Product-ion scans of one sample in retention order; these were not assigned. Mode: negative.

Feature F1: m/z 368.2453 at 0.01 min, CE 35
75.0360 28
122.0752 29
141.0777 27
199.0442 33
224.0756 66
236.0726 29
296.0975 69
324.0916 100
353.2961 26

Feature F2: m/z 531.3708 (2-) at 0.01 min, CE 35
103.5266 8
104.5625 11
107.8137 9
121.9628 15
133.6387 12
141.3467 8
173.4081 100
206.4372 11
217.1485 12
233.9412 16
251.6905 13
330.6223 16
429.8930 12
481.5987 13
621.9817 14
862.8138 13
918.2828 14
1016.2360 14

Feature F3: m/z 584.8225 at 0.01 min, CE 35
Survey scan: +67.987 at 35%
74.0013 58
76.0310 64
244.8873 69
312.8742 91
380.8622 100
393.3149 82
399.6622 68

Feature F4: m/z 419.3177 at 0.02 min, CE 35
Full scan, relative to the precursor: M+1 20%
89.0239 100
104.9891 27
114.8978 29
145.8501 25
148.9560 40
169.8582 25
212.9028 26
228.8531 29
269.0381 26
294.3011 26
297.0237 29
302.8454 27
357.2814 93

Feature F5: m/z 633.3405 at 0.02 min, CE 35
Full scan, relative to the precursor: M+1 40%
146.8692 80
232.9630 82
447.4606 87
503.8905 100

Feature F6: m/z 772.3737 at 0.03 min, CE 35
97.9140 17
100.9329 40
121.9328 21
121.9375 20
125.0828 22
138.8687 20
158.9744 48
172.8099 34
200.2342 27
222.2300 29
228.0128 26
249.8289 26
367.1721 31
393.0276 30
434.0303 39
462.2842 89
594.3804 100
726.4775 98

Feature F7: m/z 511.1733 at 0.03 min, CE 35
74.8741 27
97.9231 35
102.9562 96
112.9851 52
120.9758 29
143.0961 28
171.9721 25
229.0389 25
238.9302 74
267.9416 29
276.3005 32
306.9173 35
315.0602 51
333.0721 100
341.3405 29
465.1692 98

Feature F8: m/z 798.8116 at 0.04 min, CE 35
102.9557 45
118.8997 54
125.0135 56
196.2303 70
196.8134 65
345.9027 100
419.7550 99
464.7808 94
501.8253 88

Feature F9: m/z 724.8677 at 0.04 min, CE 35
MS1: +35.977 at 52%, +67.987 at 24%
108.9114 48
112.1378 48
112.9854 100
115.8846 53
184.8765 48
227.1573 47
239.1111 46
316.8884 67
332.6757 58
354.9673 46
368.7137 54
375.0684 44
445.4294 45
550.4493 61

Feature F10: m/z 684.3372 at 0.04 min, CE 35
112.9851 69
124.0339 38
188.9160 40
315.7279 36
334.2549 40
383.9949 38
387.8991 34
402.8014 39
506.3209 100
560.7997 35
638.4211 48
666.4333 38

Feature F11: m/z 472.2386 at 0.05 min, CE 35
68.0516 91
77.8825 100
111.9442 88
182.2291 85
184.8643 89
192.1800 81
280.2565 87

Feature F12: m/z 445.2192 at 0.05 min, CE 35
68.9952 32
91.0365 4
104.9534 6
105.8475 5
112.9849 100
122.0953 5
142.8850 4
158.1124 4
172.1703 5
208.8890 4
327.7204 4
335.2371 6
385.9602 4

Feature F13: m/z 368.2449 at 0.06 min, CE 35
77.0660 20
85.0409 18
183.0490 21
199.0444 48
224.0761 45
246.0390 19
296.0976 42
324.0914 100
360.1703 20

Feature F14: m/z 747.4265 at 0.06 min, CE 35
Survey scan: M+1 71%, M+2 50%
103.1263 48
163.9490 63
177.8041 78
178.1793 66
252.2029 70
254.9083 69
272.7161 75
314.1418 82
605.4146 100

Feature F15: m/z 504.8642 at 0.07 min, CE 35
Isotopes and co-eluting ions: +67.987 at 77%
77.9615 66
79.9766 66
82.0451 69
120.1477 66
141.9723 69
164.9261 94
172.9116 66
174.9554 100
176.9256 75
279.0213 65
280.0294 71
305.9704 58
380.2705 67
407.2641 69
477.4182 85

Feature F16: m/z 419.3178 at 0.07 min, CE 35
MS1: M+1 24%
68.0586 34
89.0238 100
101.9453 29
201.8674 31
209.9241 32
232.0290 41
263.1584 36
318.9379 37
357.2816 67

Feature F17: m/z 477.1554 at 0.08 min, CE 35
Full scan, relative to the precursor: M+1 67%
76.5200 9
91.4238 10
92.1592 9
92.4773 10
136.3521 9
156.8909 10
173.4069 100
217.3117 9
227.0916 9
235.3619 10
290.5071 9
388.6027 9
403.5822 12
477.1565 41

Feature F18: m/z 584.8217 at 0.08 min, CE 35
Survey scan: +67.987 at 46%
107.0185 49
122.0200 45
123.0078 44
144.9279 46
172.0168 46
244.8869 100
254.9153 52
312.8742 66
328.2238 54
368.0970 44
368.7806 47
380.8602 86
577.6658 59
579.0493 60

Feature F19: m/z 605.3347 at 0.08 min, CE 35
100.9330 100
112.9851 51
115.9197 67
158.9748 78
264.2505 32
406.7646 37
491.4613 35
495.7862 39

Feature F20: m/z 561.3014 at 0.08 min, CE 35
83.9169 30
99.9334 27
112.9849 100
132.9910 30
140.9391 28
214.1713 29
234.9394 38
285.8067 29
392.2296 38
468.2092 35

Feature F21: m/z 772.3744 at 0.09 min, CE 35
100.9329 27
107.9116 12
115.9200 21
122.0011 23
147.0983 18
158.9744 24
229.2314 18
286.2092 20
304.7031 21
462.2831 48
485.1793 21
593.7568 23
594.3813 100
606.3977 24
726.4753 45

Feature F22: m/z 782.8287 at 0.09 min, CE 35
97.0150 43
100.9799 51
117.9001 73
121.9684 69
128.8647 76
170.7867 77
233.1294 90
278.1130 100
443.1862 93
717.0068 97

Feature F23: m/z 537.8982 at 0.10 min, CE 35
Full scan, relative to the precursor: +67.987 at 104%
72.1006 55
129.9751 100
149.1361 43
155.9176 41
395.1118 48
498.6069 47

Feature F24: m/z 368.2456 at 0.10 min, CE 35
117.9052 21
121.9977 23
179.8412 19
199.0445 38
224.0766 48
238.0553 20
268.0641 23
280.9733 23
296.0970 71
324.0916 100

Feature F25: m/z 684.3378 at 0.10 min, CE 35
81.0629 28
112.9848 52
161.1240 32
210.9647 30
218.1963 27
235.1660 33
408.2787 32
466.3324 34
504.1407 32
506.3196 100
571.7009 30

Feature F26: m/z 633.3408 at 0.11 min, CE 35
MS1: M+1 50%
92.9801 81
121.9557 100
139.0360 74
170.9030 76
463.7696 75
505.1441 82
570.8503 82

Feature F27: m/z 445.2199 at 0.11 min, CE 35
68.9952 38
104.9533 9
112.9849 100
147.0087 5
148.8286 4
171.8732 5
390.3138 5

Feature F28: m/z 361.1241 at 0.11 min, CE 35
61.9878 100
72.9290 7
180.8958 7
197.1122 7

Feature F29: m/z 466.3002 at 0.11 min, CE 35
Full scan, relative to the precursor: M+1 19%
84.9636 83
90.9928 90
168.9817 100
183.1744 83
318.7099 98
328.1347 82
348.9025 86

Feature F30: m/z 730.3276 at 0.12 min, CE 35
88.9212 16
100.9337 21
121.9706 21
158.9748 23
162.9805 16
164.1127 16
249.7734 16
375.2387 30
392.4850 17
462.2878 100
540.3890 18
552.3366 51
567.2119 18
594.3843 58
627.1857 18
682.4847 19
684.4359 81

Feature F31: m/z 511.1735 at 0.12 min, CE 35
102.9562 100
103.0131 22
112.9850 42
135.9767 21
180.2102 24
238.9306 39
239.0296 21
248.2892 20
306.8579 23
315.0608 39
333.0716 73
465.1690 90

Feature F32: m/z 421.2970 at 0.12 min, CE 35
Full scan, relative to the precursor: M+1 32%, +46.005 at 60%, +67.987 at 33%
89.0238 100
99.8584 39
118.1336 39
121.9529 54
121.9582 65
137.0232 37
148.9561 53
188.9870 42
357.2818 83
357.6529 48

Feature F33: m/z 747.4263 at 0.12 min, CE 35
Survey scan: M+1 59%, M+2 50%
86.0541 43
115.9245 59
136.9226 83
172.7966 73
178.2101 72
193.1893 80
213.8293 82
216.8815 80
264.1027 75
337.6825 84
343.3177 87
455.2685 100
634.8899 100

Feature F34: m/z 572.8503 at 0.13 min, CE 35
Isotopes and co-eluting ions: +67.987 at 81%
133.8980 78
164.9266 100
174.9560 90
211.1085 91
232.9226 77
264.2728 88
393.1063 95

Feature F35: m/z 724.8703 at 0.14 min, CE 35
84.0301 42
112.9858 72
156.8011 43
248.9006 45
248.9612 59
277.2253 46
316.8868 100
316.9484 60
423.0093 51
674.9238 57

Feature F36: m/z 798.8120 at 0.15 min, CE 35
109.0335 37
112.9849 100
120.0968 34
122.0210 36
147.0096 45
147.1682 50
149.8928 38
152.1476 35
163.9876 44
254.9153 58
291.2742 47
362.1302 54
387.2753 59
419.7448 49
441.3003 51
525.1605 57
616.3589 53
625.9686 54

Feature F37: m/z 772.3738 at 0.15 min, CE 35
91.8899 10
94.8930 11
100.9329 38
104.0212 11
114.8867 15
120.0707 16
122.1653 14
136.0829 16
158.9744 37
304.8517 21
389.1916 27
462.2824 64
538.3298 22
565.9654 26
594.3819 100
726.4793 90

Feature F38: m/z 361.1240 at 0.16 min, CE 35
61.9878 100
80.8270 6
86.6670 6
93.3719 7
94.6955 7
116.4586 7
173.4061 46
200.6732 6
207.7352 7
290.8229 8
357.0914 6

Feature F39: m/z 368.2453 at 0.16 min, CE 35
71.8991 14
77.0140 19
81.0984 15
127.9498 15
150.9836 17
161.9128 15
224.0761 49
268.8322 16
288.3341 18
296.0975 59
298.2574 15
324.0919 100

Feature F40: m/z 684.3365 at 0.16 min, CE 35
80.8675 27
90.9518 31
98.9760 27
112.9848 85
181.8584 27
298.8128 33
350.7858 27
480.1493 27
506.3204 100
518.9586 28
638.4150 74

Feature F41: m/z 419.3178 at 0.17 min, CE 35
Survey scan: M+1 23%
89.0238 100
148.9559 42
247.7763 25
357.2807 24

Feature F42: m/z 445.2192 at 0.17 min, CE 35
68.9952 41
104.9533 6
112.9849 100
220.8476 5
229.8564 5
314.0794 6
393.9716 5

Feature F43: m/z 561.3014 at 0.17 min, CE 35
112.9847 100
121.9661 34
139.0660 32
145.1390 39
158.9065 33
342.2832 32
418.3629 35
456.9976 43
509.4300 35

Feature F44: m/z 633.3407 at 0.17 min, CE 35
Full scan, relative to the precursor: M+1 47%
92.0440 88
114.9364 83
198.1530 75
220.1533 80
251.8550 100
267.1237 92
348.7209 88
355.7013 96

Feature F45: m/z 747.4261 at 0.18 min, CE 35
88.0568 40
329.9908 100
359.8789 86
527.2769 88
563.5680 85

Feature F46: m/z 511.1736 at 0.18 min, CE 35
92.9030 20
101.8608 21
102.9562 100
112.9851 51
145.9157 22
238.8694 20
238.9312 39
315.0608 32
333.0720 80
382.1121 25
411.3847 23
465.1679 62

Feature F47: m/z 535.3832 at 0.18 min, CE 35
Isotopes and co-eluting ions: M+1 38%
89.0239 100
121.8457 29
164.8262 28
186.8863 29
249.8212 35
256.1947 29
262.0865 27
277.9906 29
323.7744 36

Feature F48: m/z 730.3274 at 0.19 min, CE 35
99.0611 17
100.9338 19
111.9420 18
119.9627 25
119.9675 21
125.8800 19
176.2225 19
238.7839 19
261.3292 18
275.7328 18
326.3418 19
339.4052 20
387.6667 19
462.2874 81
552.3392 100
594.3853 32
604.4409 23
684.4365 98

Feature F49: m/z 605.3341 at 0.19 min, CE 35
82.0358 23
99.0922 32
100.9330 100
112.9853 28
115.9201 69
158.9748 74
197.1767 32
234.2306 29
263.7570 27
323.2626 32
444.3973 26
570.0605 29

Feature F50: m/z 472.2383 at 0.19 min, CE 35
67.8602 23
73.9371 25
142.6194 25
173.4012 100
173.4110 99
200.4750 29
433.9676 28

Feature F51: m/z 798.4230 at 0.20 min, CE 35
106.9104 57
109.0222 65
115.9097 60
116.0842 57
117.8871 58
147.0642 68
159.2089 73
207.1538 77
337.3067 94
446.5055 98
476.0589 100
584.0960 92

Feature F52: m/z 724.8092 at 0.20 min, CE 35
88.0121 49
114.1155 52
221.8696 47
222.2515 52
248.9599 57
316.8881 100
351.1196 58
392.9945 49
521.8845 44
578.8032 44
698.1393 51

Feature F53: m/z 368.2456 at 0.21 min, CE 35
92.8806 21
121.9921 23
175.8302 24
224.0757 60
268.0653 38
296.0965 68
324.0914 100

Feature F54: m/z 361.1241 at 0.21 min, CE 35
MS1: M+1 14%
61.9878 100
92.0871 6
191.7781 5
263.7674 5
265.0984 5

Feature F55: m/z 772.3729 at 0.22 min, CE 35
100.9329 19
115.9201 18
131.9985 13
153.1979 13
158.9745 33
164.0588 19
240.9334 21
296.9164 21
352.0127 18
419.4713 20
462.2838 66
594.3821 100
726.4787 94
728.7392 24

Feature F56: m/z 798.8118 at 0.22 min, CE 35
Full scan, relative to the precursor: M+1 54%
92.9660 28
112.9848 77
158.0109 51
170.1125 54
194.2109 56
210.0383 67
212.0371 71
237.0360 48
241.2384 66
254.9144 100
294.8258 76
322.3343 62
426.4521 64
436.9763 69
596.0301 64
659.8380 76
730.7897 71

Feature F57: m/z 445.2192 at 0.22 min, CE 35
66.0089 6
68.9952 33
104.9532 5
112.9849 100
121.8629 4
286.7793 5
319.8812 4

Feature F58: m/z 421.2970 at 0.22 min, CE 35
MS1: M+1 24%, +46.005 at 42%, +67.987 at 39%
79.0666 37
79.8898 40
89.0238 100
91.0237 40
148.9560 78
168.1901 39
243.7999 39
246.2100 43
357.2827 60
419.7033 38

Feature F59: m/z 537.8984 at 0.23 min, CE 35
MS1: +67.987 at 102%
77.9022 44
129.9750 100
386.4604 37
459.5404 35
462.4104 36
463.1478 42
478.0527 41
484.3796 39

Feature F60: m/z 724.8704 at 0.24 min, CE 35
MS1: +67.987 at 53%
96.9239 74
103.1009 79
112.9854 100
114.9287 85
121.9812 78
215.0948 77
410.3337 81
452.8632 94

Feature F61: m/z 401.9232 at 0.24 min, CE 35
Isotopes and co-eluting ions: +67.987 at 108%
123.9220 21
129.9750 100
202.2390 22
328.3640 20
353.3295 24

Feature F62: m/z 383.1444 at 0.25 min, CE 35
84.0084 100
89.9791 75
120.9164 80
175.0953 81
193.8717 95
263.0829 93
286.9725 76
309.8200 79
330.0807 83

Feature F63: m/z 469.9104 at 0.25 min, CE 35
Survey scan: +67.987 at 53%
67.2501 19
90.5478 18
112.2162 20
113.6968 19
129.9750 57
146.4648 20
152.6074 19
173.4010 100
173.4107 90
197.9617 28
444.4016 20

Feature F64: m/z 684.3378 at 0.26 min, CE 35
92.8732 68
112.9801 56
112.9848 100
140.8589 60
144.0185 58
149.8896 56
297.8885 67
311.2233 63
439.7558 67
506.3186 100

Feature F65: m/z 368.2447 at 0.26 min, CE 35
90.0669 16
92.8766 18
199.0444 19
224.0758 66
234.1221 18
268.0663 17
296.0974 49
296.3329 19
324.0917 100
358.3493 21

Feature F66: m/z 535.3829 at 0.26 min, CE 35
89.0238 100
130.8298 27
211.1379 26
214.2555 22
241.2465 27
254.9835 23
294.9194 25
408.1212 25
507.6767 24

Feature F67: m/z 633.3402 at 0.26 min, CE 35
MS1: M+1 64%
179.7967 96
192.0223 87
227.1583 100
250.8648 90
289.2113 86
375.6672 95

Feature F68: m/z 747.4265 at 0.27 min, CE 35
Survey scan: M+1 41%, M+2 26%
84.9263 44
112.0001 52
122.0121 74
229.1817 77
231.8882 76
301.0190 84
416.0755 90
555.0090 100
626.8846 93
669.7606 86

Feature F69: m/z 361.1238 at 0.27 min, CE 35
61.9878 100
71.9725 6
100.8771 8
122.0306 8
129.8590 7
237.8954 8
241.8359 6
262.9260 8
263.9095 6

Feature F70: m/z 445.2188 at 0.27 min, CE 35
66.6721 5
68.9952 34
72.3578 4
83.5063 5
100.4225 4
104.6116 4
104.9532 5
112.9848 100
152.7238 4
173.4018 23
173.4115 16
200.4221 4
241.4042 4
279.4600 4
302.5592 4
360.6105 4

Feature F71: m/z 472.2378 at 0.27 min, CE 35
70.0860 89
95.9800 100
122.1198 95
168.1982 88
256.2956 96

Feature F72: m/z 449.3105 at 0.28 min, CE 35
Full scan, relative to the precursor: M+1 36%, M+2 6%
79.9097 89
124.0287 97
157.9932 87
166.0704 92
217.0746 100
361.1703 98

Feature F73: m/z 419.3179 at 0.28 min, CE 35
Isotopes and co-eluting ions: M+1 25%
89.0238 100
91.9436 30
96.0063 29
116.0381 33
127.1635 31
148.9557 59
312.7299 30
357.2819 65

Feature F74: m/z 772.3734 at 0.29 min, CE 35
100.9329 56
102.1049 18
121.9365 30
126.0757 21
233.8784 27
385.7090 33
395.4724 36
462.2850 79
594.3812 100
726.4804 83
769.2485 34

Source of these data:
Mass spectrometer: Obitrap ID-X Tribrid
Run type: pooled QC
Method: HILIC, negative ESI, metabolomics
This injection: material: Bone
Data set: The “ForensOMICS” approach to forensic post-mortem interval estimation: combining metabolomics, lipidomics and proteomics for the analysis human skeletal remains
